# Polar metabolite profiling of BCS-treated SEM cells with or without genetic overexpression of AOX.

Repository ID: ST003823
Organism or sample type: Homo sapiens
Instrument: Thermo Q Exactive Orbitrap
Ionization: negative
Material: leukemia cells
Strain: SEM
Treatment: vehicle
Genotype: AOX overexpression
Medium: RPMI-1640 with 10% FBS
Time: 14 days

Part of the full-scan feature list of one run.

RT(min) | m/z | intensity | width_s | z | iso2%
8.77 | 165.096 | 6.4e4 | 10 | - | -
8.77 | 191.039 | 5.9e4 | 7 | - | -
8.77 | 470.001 | 5.9e4 | 4 | - | -
8.77 | 399.042 | 5.4e4 | 21 | - | -
8.77 | 466.988 | 5.3e4 | 27 | - | -
8.77 | 353.090 | 5.1e4 | 13 | - | -
8.80 | 220.179 | 3.4e5 | 33 | - | -
8.80 | 382.080 | 2.9e5 | 12 | - | -
8.80 | 381.031 | 2.2e5 | 40 | - | -
8.80 | 233.030 | 1.5e5 | 30 | - | -
8.80 | 419.068 | 1.2e5 | 23 | - | -
8.80 | 229.986 | 6.3e4 | 3 | - | -
8.80 | 164.035 | 5.6e4 | 12 | - | -
8.80 | 303.035 | 5.5e4 | 12 | - | -
8.80 | 129.014 | 5.1e4 | 10 | - | -
8.80 | 350.975 | 5.0e4 | 4 | - | -
8.82 | 435.078 | 1.6e5 | 10 | 1 | -
8.82 | 407.063 | 8.3e4 | 13 | - | -
8.82 | 401.057 | 5.3e5 | 23 | 1 | 5
8.82 | 71.014 | 3.7e5 | 20 | - | -
8.82 | 155.000 | 3.0e5 | 35 | - | -
8.82 | 408.060 | 2.8e5 | 15 | 1 | -
8.82 | 265.056 | 2.2e5 | 13 | - | -
8.82 | 448.122 | 1.4e5 | 6 | 1 | -
8.82 | 254.015 | 1.3e5 | 23 | - | -
8.82 | 199.098 | 1.0e5 | 29 | - | -
8.82 | 298.047 | 8.3e4 | 41 | - | -
8.82 | 408.046 | 8.2e4 | 10 | - | -
8.82 | 162.041 | 7.8e4 | 26 | - | -
8.82 | 545.080 | 7.4e4 | 11 | - | -
8.82 | 422.143 | 7.2e4 | 6 | - | -
8.82 | 304.061 | 6.9e4 | 12 | - | -
8.82 | 397.081 | 6.8e4 | 12 | - | -
8.82 | 86.025 | 6.6e4 | 20 | - | -
8.82 | 523.098 | 6.4e4 | 12 | - | -
8.82 | 410.046 | 6.3e4 | 12 | - | -
8.82 | 273.092 | 6.2e4 | 10 | - | -
8.82 | 168.984 | 5.1e4 | 9 | - | -
8.84 | 439.148 | 8.5e5 | 9 | 1 | -
8.84 | 347.026 | 4.7e5 | 25 | 1 | -
8.84 | 430.112 | 7.3e4 | 6 | - | -
8.85 | 88.040 | 9.9e5 | 7 | - | -
8.85 | 115.076 | 7.7e5 | 35 | - | -
8.85 | 242.080 | 1.6e5 | 7 | - | -
8.85 | 292.072 | 1.4e5 | 7 | - | -
8.85 | 187.061 | 9.9e4 | 27 | - | -
8.85 | 427.053 | 8.9e4 | 30 | - | -
8.85 | 152.035 | 8.2e4 | 29 | - | -
8.85 | 386.122 | 7.6e4 | 5 | - | -
8.85 | 242.176 | 7.6e4 | 30 | - | -
8.85 | 173.045 | 7.0e4 | 32 | - | -
8.85 | 144.002 | 6.6e4 | 9 | - | -
8.85 | 159.103 | 6.5e4 | 30 | - | -
8.87 | 256.095 | 3.0e5 | 8 | 1 | -
8.87 | 235.170 | 1.2e5 | 32 | 1 | -
8.87 | 119.035 | 1.1e6 | 12 | - | -
8.87 | 171.006 | 1.1e6 | 9 | - | -
8.87 | 318.096 | 6.7e5 | 9 | 1 | -
8.87 | 391.032 | 6.1e5 | 18 | - | -
8.87 | 92.047 | 3.0e5 | 10 | - | -
8.87 | 245.030 | 2.5e5 | 12 | - | -
8.87 | 197.022 | 2.4e5 | 9 | - | -
8.87 | 341.073 | 1.8e5 | 4 | - | -
8.87 | 201.982 | 1.7e5 | 30 | - | -
8.87 | 219.070 | 1.5e5 | 7 | - | -
8.87 | 383.986 | 1.0e5 | 10 | - | -
8.87 | 458.902 | 8.1e4 | 12 | - | -
8.87 | 226.049 | 6.5e4 | 6 | - | -
8.87 | 118.023 | 5.7e4 | 7 | - | -
8.87 | 397.062 | 5.4e4 | 7 | - | -
8.87 | 244.985 | 5.0e4 | 7 | - | -
8.87 | 90.971 | 4.9e4 | 6 | - | -
8.89 | 349.059 | 6.9e5 | 4 | - | -
8.89 | 664.119 | 5.6e5 | 9 | 1 | 5
8.89 | 348.062 | 2.0e5 | 6 | - | -
8.89 | 432.024 | 1.4e5 | 6 | 1 | -
8.89 | 389.034 | 1.1e5 | 4 | - | -
8.89 | 506.095 | 7.9e4 | 6 | - | -
8.89 | 327.034 | 7.4e4 | 4 | - | -
8.89 | 331.555 | 5.9e4 | 7 | - | -
8.89 | 319.048 | 5.9e4 | 7 | - | -
8.89 | 409.008 | 5.8e4 | 9 | - | -
8.90 | 218.031 | 3.4e5 | 29 | - | -
8.90 | 390.049 | 2.8e5 | 6 | - | -
8.90 | 366.040 | 1.5e5 | 7 | - | -
8.90 | 278.998 | 1.4e5 | 4 | - | -
8.90 | 137.036 | 1.2e5 | 32 | - | -
8.90 | 389.053 | 1.0e5 | 6 | - | -
8.90 | 278.002 | 8.1e4 | 4 | - | -
8.90 | 460.900 | 7.6e4 | 4 | - | -
8.90 | 291.160 | 7.3e4 | 16 | - | -
8.90 | 461.074 | 6.5e4 | 3 | - | -
8.90 | 361.023 | 5.9e4 | 6 | - | -
8.90 | 299.044 | 5.8e4 | 32 | - | -
8.90 | 399.077 | 5.6e4 | 4 | - | -
8.90 | 223.134 | 5.6e4 | 4 | - | -
8.90 | 363.055 | 4.9e4 | 4 | - | -
8.92 | 394.051 | 1.6e5 | 7 | 1 | -
8.92 | 615.183 | 9.0e4 | 7 | 1 | -
8.92 | 321.014 | 5.5e4 | 9 | - | -
8.92 | 432.128 | 7.5e5 | 6 | 1 | 2
8.92 | 102.020 | 6.2e5 | 30 | - | -
8.92 | 386.066 | 4.8e5 | 7 | - | -
8.92 | 608.160 | 3.6e5 | 7 | 1 | -
8.92 | 392.052 | 3.0e5 | 6 | - | -
8.92 | 339.057 | 2.0e5 | 7 | - | -
8.92 | 356.031 | 1.3e5 | 4 | - | -
8.92 | 459.090 | 1.3e5 | 12 | - | -
8.92 | 557.143 | 1.1e5 | 6 | - | -
8.92 | 372.031 | 1.0e5 | 7 | - | -
8.94 | 365.036 | 1.2e6 | 6 | - | -
8.94 | 376.041 | 5.0e5 | 9 | 1 | -
8.94 | 487.201 | 1.1e5 | 31 | - | -
8.94 | 607.939 | 1.1e5 | 10 | 1 | 26
8.94 | 501.216 | 1.1e5 | 32 | - | -
8.94 | 408.006 | 9.4e4 | 15 | - | -
8.94 | 436.025 | 7.8e4 | 24 | - | -
8.94 | 478.068 | 6.9e4 | 22 | - | -
8.95 | 241.217 | 4.2e5 | 4 | - | -
8.95 | 381.110 | 2.6e5 | 6 | 1 | -
8.95 | 390.036 | 2.4e5 | 12 | - | -
8.95 | 499.050 | 2.2e5 | 9 | - | -
8.95 | 277.943 | 2.1e5 | 4 | - | -
8.95 | 305.051 | 2.0e5 | 7 | - | -
8.95 | 489.069 | 1.6e5 | 9 | - | -
8.97 | 520.034 | 5.2e4 | 16 | - | -
8.97 | 457.090 | 5.2e4 | 16 | - | -
8.97 | 229.976 | 1.1e6 | 15 | - | -
8.97 | 271.004 | 8.0e5 | 10 | 1 | -
8.97 | 182.009 | 7.4e5 | 9 | - | -
8.97 | 175.065 | 7.2e5 | 6 | - | -
8.99 | 301.043 | 5.0e5 | 11 | - | -
8.99 | 302.034 | 1.3e5 | 12 | - | -
8.99 | 419.009 | 1.1e5 | 22 | - | -
8.99 | 534.078 | 6.6e4 | 9 | - | -
8.99 | 498.042 | 6.0e4 | 13 | - | -
8.99 | 362.053 | 5.6e4 | 15 | - | -
8.99 | 515.231 | 5.6e4 | 16 | - | -
8.99 | 521.036 | 5.5e4 | 9 | - | -
8.99 | 337.995 | 5.1e4 | 16 | - | -
9.00 | 126.003 | 6.0e5 | 9 | - | -
9.00 | 350.050 | 4.9e5 | 4 | - | -
9.00 | 353.993 | 4.8e5 | 7 | 1 | -
9.00 | 226.996 | 4.6e5 | 4 | - | -
9.00 | 386.113 | 3.9e5 | 4 | - | -
9.00 | 381.981 | 3.4e5 | 4 | - | -
9.02 | 364.991 | 9.5e5 | 9 | - | -
9.02 | 249.022 | 5.2e5 | 7 | - | -
9.02 | 392.051 | 4.3e5 | 3 | - | -
9.04 | 83.014 | 1.1e6 | 31 | - | -
9.04 | 322.021 | 8.8e5 | 13 | 1 | -
9.04 | 456.086 | 6.4e5 | 11 | - | -
9.04 | 256.236 | 4.9e5 | 4 | - | -
9.04 | 392.064 | 4.1e5 | 13 | - | -
9.06 | 351.012 | 2.6e5 | 25 | 1 | -
9.06 | 351.022 | 2.0e5 | 24 | - | -
9.06 | 390.048 | 9.1e4 | 6 | - | -
9.06 | 532.062 | 9.0e4 | 6 | - | -
9.06 | 403.968 | 8.0e4 | 7 | - | -
9.06 | 417.045 | 5.1e4 | 13 | - | -
9.07 | 175.315 | 1.1e6 | 19 | - | -
9.07 | 549.057 | 8.3e5 | 22 | - | -
9.07 | 565.036 | 6.9e5 | 4 | - | -
9.07 | 407.012 | 5.9e5 | 4 | - | -
9.07 | 369.058 | 4.6e5 | 4 | - | -
9.09 | 506.039 | 5.8e4 | 16 | - | -
9.09 | 346.056 | 3.8e5 | 6 | - | -
9.11 | 522.087 | 2.2e5 | 10 | 1 | -
9.12 | 157.014 | 9.2e5 | 19 | - | -
9.12 | 357.027 | 3.8e5 | 7 | - | -
9.12 | 550.060 | 3.2e5 | 22 | - | -
9.16 | 351.116 | 8.5e4 | 10 | - | -
9.17 | 169.992 | 1.0e6 | 7 | - | -
9.17 | 73.029 | 7.4e5 | 29 | - | -
9.17 | 437.020 | 6.4e5 | 4 | - | -
9.17 | 333.068 | 4.2e5 | 7 | - | -
9.19 | 351.102 | 2.5e5 | 25 | - | -
9.19 | 351.093 | 2.3e5 | 22 | - | -
9.19 | 128.035 | 8.1e5 | 10 | - | -
9.19 | 535.074 | 4.4e5 | 29 | - | -
9.19 | 454.157 | 3.4e5 | 10 | - | -
9.21 | 377.005 | 7.3e4 | 27 | - | -
9.22 | 182.009 | 9.0e5 | 6 | - | -
9.22 | 117.008 | 8.2e5 | 7 | - | -
9.22 | 334.076 | 8.1e5 | 65 | - | -
9.22 | 387.068 | 2.7e5 | 4 | - | -
9.24 | 540.053 | 1.7e5 | 12 | 1 | -
9.24 | 426.937 | 1.1e6 | 4 | - | -
9.24 | 393.013 | 1.1e6 | 18 | - | -
9.24 | 389.013 | 9.6e5 | 24 | 1 | -
9.24 | 357.027 | 8.0e5 | 4 | - | -
9.24 | 234.991 | 6.2e5 | 4 | - | -
9.24 | 541.021 | 6.1e5 | 6 | - | -
9.24 | 260.993 | 5.6e5 | 6 | - | -
9.24 | 392.064 | 3.7e5 | 3 | - | -
9.24 | 376.005 | 3.3e5 | 27 | - | -
9.24 | 551.067 | 2.8e5 | 14 | - | -
9.24 | 452.980 | 2.7e5 | 6 | - | -
9.26 | 663.105 | 6.5e4 | 10 | - | -
9.27 | 128.007 | 4.9e5 | 10 | - | -
9.27 | 543.060 | 3.8e5 | 4 | - | -
9.29 | 332.075 | 6.4e5 | 45 | - | -
9.29 | 662.104 | 5.0e5 | 9 | - | -
9.31 | 239.060 | 2.7e5 | 4 | - | -
9.33 | 358.996 | 9.0e4 | 10 | - | -
9.33 | 542.063 | 7.1e4 | 34 | - | -
9.33 | 379.070 | 5.2e4 | 10 | - | -
9.33 | 572.057 | 5.1e4 | 22 | - | -
9.34 | 175.040 | 1.2e6 | 6 | - | -
9.34 | 566.040 | 2.9e5 | 5 | 1 | -
9.34 | 113.035 | 2.7e5 | 7 | - | -
9.34 | 235.170 | 2.3e5 | 4 | - | -
9.34 | 394.017 | 1.9e5 | 4 | - | -
9.36 | 359.090 | 1.0e5 | 22 | - | -
9.36 | 557.058 | 8.8e4 | 16 | - | -
9.36 | 587.026 | 6.1e4 | 12 | - | -
9.36 | 536.077 | 5.7e4 | 31 | 1 | -
9.36 | 563.987 | 5.1e4 | 24 | - | -
9.36 | 272.089 | 6.0e5 | 45 | - | -
9.36 | 571.054 | 3.3e5 | 15 | - | -
9.36 | 145.051 | 2.7e5 | 141 | - | -
9.36 | 362.051 | 1.3e5 | 4 | - | -
9.39 | 80.965 | 7.0e5 | 55 | - | -
9.39 | 88.004 | 3.6e5 | 51 | - | -
9.39 | 115.040 | 3.3e5 | 7 | - | -
9.39 | 190.036 | 3.1e5 | 28 | - | -
9.39 | 149.046 | 1.8e5 | 9 | - | -
9.39 | 95.014 | 1.7e5 | 6 | - | -
9.39 | 392.036 | 1.7e5 | 6 | - | -
9.39 | 137.024 | 1.6e5 | 27 | - | -
9.39 | 275.013 | 1.5e5 | 4 | - | -
9.39 | 438.023 | 1.4e5 | 4 | - | -
9.39 | 382.062 | 1.4e5 | 4 | - | -
9.39 | 381.026 | 1.2e5 | 12 | - | -
9.41 | 277.056 | 4.2e5 | 31 | - | -
9.41 | 229.976 | 1.2e6 | 7 | 1 | 6
9.41 | 182.009 | 9.6e5 | 10 | - | -
9.41 | 188.056 | 8.0e5 | 7 | - | -
9.41 | 197.007 | 3.6e5 | 9 | - | -
9.41 | 136.040 | 2.9e5 | 16 | - | -
9.41 | 154.999 | 2.3e5 | 6 | - | -
9.41 | 185.987 | 1.8e5 | 7 | - | -
9.41 | 310.022 | 1.4e5 | 9 | - | -
9.41 | 157.051 | 1.4e5 | 169 | - | -
9.41 | 529.085 | 1.4e5 | 25 | 1 | -
9.41 | 261.073 | 1.1e5 | 6 | - | -
9.41 | 291.160 | 1.0e5 | 4 | - | -
9.41 | 558.061 | 9.9e4 | 4 | - | -
9.41 | 233.030 | 9.7e4 | 4 | - | -
9.41 | 461.074 | 9.3e4 | 19 | - | -
9.41 | 595.010 | 8.7e4 | 9 | - | -
9.41 | 262.018 | 7.5e4 | 12 | - | -
9.43 | 361.022 | 2.2e5 | 6 | 1 | -
9.43 | 254.991 | 6.3e4 | 6 | - | -
9.44 | 573.031 | 7.9e5 | 7 | 1 | 8
9.44 | 227.202 | 4.0e5 | 17 | 1 | -
9.44 | 390.036 | 3.7e5 | 17 | - | -
9.44 | 278.998 | 2.4e5 | 15 | - | -
9.44 | 408.060 | 2.3e5 | 14 | - | -
9.44 | 257.981 | 2.3e5 | 3 | - | -
9.44 | 682.132 | 1.8e5 | 9 | 1 | -
9.44 | 387.067 | 1.7e5 | 7 | - | -
9.44 | 321.046 | 1.4e5 | 17 | - | -
9.44 | 237.124 | 1.4e5 | 41 | - | -
9.44 | 353.009 | 1.3e5 | 9 | - | -
9.44 | 183.103 | 1.3e5 | 95 | - | -
9.44 | 407.065 | 9.1e4 | 3 | - | -
9.44 | 402.049 | 6.6e4 | 6 | - | -
9.44 | 663.153 | 6.6e4 | 10 | - | -
9.44 | 427.991 | 6.5e4 | 4 | - | -
9.44 | 287.041 | 6.0e4 | 4 | - | -
9.44 | 330.980 | 5.7e4 | 4 | - | -
9.44 | 297.244 | 5.6e4 | 6 | - | -
9.44 | 389.054 | 5.3e4 | 6 | - | -
9.44 | 333.025 | 5.2e4 | 3 | - | -
9.46 | 396.998 | 9.0e5 | 10 | 1 | 3
9.46 | 309.019 | 7.9e5 | 10 | - | -
9.46 | 119.035 | 5.6e5 | 54 | - | -
9.46 | 122.025 | 1.9e5 | 241 | - | -
9.46 | 277.144 | 1.6e5 | 18 | - | -
9.46 | 389.034 | 1.6e5 | 9 | - | -
9.46 | 166.015 | 1.1e5 | 74 | - | -
9.46 | 407.044 | 1.0e5 | 11 | - | -
9.46 | 279.233 | 9.9e4 | 3 | - | -
9.46 | 453.015 | 8.2e4 | 15 | - | -
9.46 | 587.049 | 7.0e4 | 6 | - | -
9.46 | 751.065 | 6.5e4 | 6 | - | -
9.46 | 243.062 | 6.4e4 | 12 | - | -
9.46 | 241.181 | 6.1e4 | 4 | - | -
9.46 | 225.150 | 5.9e4 | 9 | - | -
9.46 | 291.008 | 5.6e4 | 10 | - | -
9.46 | 228.997 | 5.5e4 | 12 | - | -
9.46 | 339.959 | 5.3e4 | 10 | - | -
9.46 | 221.155 | 4.9e4 | 3 | - | -
9.49 | 143.108 | 1.1e6 | 49 | - | -
9.49 | 115.076 | 8.9e5 | 66 | - | -
9.49 | 154.015 | 1.8e5 | 13 | - | -
9.49 | 327.033 | 1.5e5 | 9 | 1 | -
9.49 | 205.160 | 1.4e5 | 9 | - | -
9.49 | 127.076 | 1.1e5 | 173 | - | -
9.49 | 201.981 | 1.1e5 | 92 | - | -
9.49 | 223.134 | 6.7e4 | 5 | - | -
9.49 | 322.980 | 6.2e4 | 6 | - | -
9.49 | 423.039 | 6.1e4 | 6 | - | -
9.49 | 234.158 | 6.1e4 | 4 | - | -
9.49 | 265.164 | 5.2e4 | 10 | - | -
9.49 | 337.013 | 5.0e4 | 10 | - | -
9.51 | 405.029 | 5.3e4 | 7 | - | -
9.51 | 121.029 | 9.0e5 | 42 | 1 | -
9.51 | 159.066 | 1.6e5 | 141 | - | -
9.51 | 169.016 | 1.5e5 | 28 | - | -
9.51 | 335.079 | 1.1e5 | 16 | - | -
9.51 | 471.025 | 7.6e4 | 13 | - | -
9.51 | 146.018 | 6.6e4 | 10 | - | -
9.51 | 100.985 | 5.6e4 | 10 | - | -
9.51 | 265.083 | 5.4e4 | 7 | - | -
9.54 | 74.025 | 5.0e5 | 12 | - | -
9.54 | 104.035 | 5.0e5 | 10 | - | -
9.54 | 376.041 | 5.0e5 | 18 | 1 | 5
9.54 | 129.056 | 2.9e5 | 515 | - | -
9.54 | 323.062 | 2.0e5 | 24 | 1 | -
9.54 | 339.057 | 1.9e5 | 12 | 1 | -
9.54 | 197.996 | 1.3e5 | 9 | - | -
9.54 | 201.113 | 1.3e5 | 15 | - | -
9.54 | 344.048 | 1.1e5 | 12 | - | -
9.54 | 589.026 | 1.0e5 | 9 | - | -
9.54 | 174.013 | 9.6e4 | 16 | - | -
9.54 | 360.025 | 8.6e4 | 3 | - | -
9.54 | 366.042 | 7.8e4 | 9 | - | -
9.54 | 146.025 | 7.6e4 | 7 | - | -
9.54 | 93.001 | 6.9e4 | 9 | - | -
9.54 | 317.032 | 6.9e4 | 6 | - | -
9.54 | 466.988 | 6.6e4 | 10 | - | -
9.54 | 173.045 | 6.6e4 | 6 | - | -
9.54 | 177.040 | 6.3e4 | 6 | - | -
9.54 | 198.060 | 5.6e4 | 7 | - | -
9.54 | 425.038 | 5.0e4 | 12 | - | -
9.56 | 344.060 | 4.9e5 | 10 | - | -
9.56 | 305.051 | 3.1e5 | 25 | - | -
9.56 | 108.042 | 1.9e5 | 9 | - | -
9.56 | 232.082 | 1.1e5 | 9 | - | -
9.56 | 161.036 | 1.1e5 | 10 | - | -
9.56 | 356.977 | 1.1e5 | 7 | - | -
9.56 | 77.028 | 1.0e5 | 10 | - | -
9.56 | 193.008 | 9.8e4 | 7 | - | -
9.56 | 127.040 | 9.2e4 | 74 | - | -
9.56 | 163.061 | 8.8e4 | 9 | - | -
9.56 | 163.073 | 7.9e4 | 18 | - | -
9.56 | 100.040 | 7.8e4 | 16 | - | -
9.56 | 149.034 | 7.8e4 | 9 | - | -
9.56 | 372.971 | 7.4e4 | 9 | - | -
9.56 | 197.994 | 7.3e4 | 9 | - | -
9.56 | 298.053 | 5.9e4 | 4 | - | -
9.56 | 409.098 | 5.2e4 | 12 | - | -
9.58 | 535.026 | 2.0e5 | 20 | 1 | 14
9.58 | 353.054 | 1.7e5 | 13 | - | -
9.59 | 315.081 | 1.0e6 | 9 | 1 | 1
9.59 | 168.028 | 6.9e5 | 12 | - | -
9.59 | 147.043 | 2.7e5 | 12 | - | -
9.59 | 315.068 | 1.8e5 | 9 | - | -
9.59 | 374.054 | 1.6e5 | 18 | - | -
9.59 | 337.063 | 1.6e5 | 4 | - | -
9.59 | 184.002 | 1.5e5 | 4 | - | -
9.59 | 390.998 | 1.4e5 | 5 | - | -
9.59 | 331.046 | 1.4e5 | 10 | - | -
9.59 | 276.072 | 1.0e5 | 7 | - | -
9.59 | 294.994 | 8.9e4 | 6 | - | -
9.59 | 425.003 | 8.6e4 | 9 | - | -
9.59 | 267.072 | 8.4e4 | 12 | - | -
9.59 | 349.019 | 8.0e4 | 6 | - | -
9.59 | 279.939 | 8.0e4 | 12 | - | -
9.59 | 187.061 | 7.8e4 | 9 | - | -
9.59 | 202.003 | 7.7e4 | 6 | - | -
9.59 | 313.037 | 6.9e4 | 9 | - | -
9.59 | 362.993 | 6.6e4 | 7 | - | -
9.59 | 100.988 | 6.4e4 | 9 | - | -
9.59 | 329.067 | 6.4e4 | 4 | - | -
9.59 | 522.090 | 6.1e4 | 6 | - | -
9.59 | 139.076 | 5.8e4 | 6 | - | -
9.59 | 567.065 | 5.6e4 | 3 | - | -
9.59 | 406.992 | 5.6e4 | 3 | - | -
9.59 | 190.950 | 5.5e4 | 12 | - | -
9.59 | 514.997 | 5.4e4 | 3 | - | -
9.59 | 561.078 | 5.1e4 | 13 | - | -
9.59 | 356.058 | 4.9e4 | 9 | - | -
9.61 | 347.043 | 1.3e5 | 18 | - | -
9.61 | 330.064 | 6.8e4 | 6 | - | -
9.61 | 383.084 | 5.9e4 | 6 | - | -
9.61 | 129.039 | 6.3e5 | 9 | - | -
9.61 | 165.019 | 4.2e5 | 507 | - | -
9.61 | 175.084 | 3.1e5 | 7 | - | -
9.61 | 408.046 | 1.3e5 | 12 | - | -
9.61 | 185.969 | 1.3e5 | 28 | - | -
9.61 | 167.005 | 1.3e5 | 25 | - | -
9.61 | 331.055 | 1.1e5 | 9 | - | -
9.61 | 389.013 | 1.0e5 | 6 | - | -
9.61 | 412.063 | 8.4e4 | 8 | - | -
9.61 | 186.026 | 7.8e4 | 13 | - | -
9.61 | 138.014 | 7.7e4 | 16 | - | -
9.61 | 273.092 | 7.2e4 | 19 | - | -
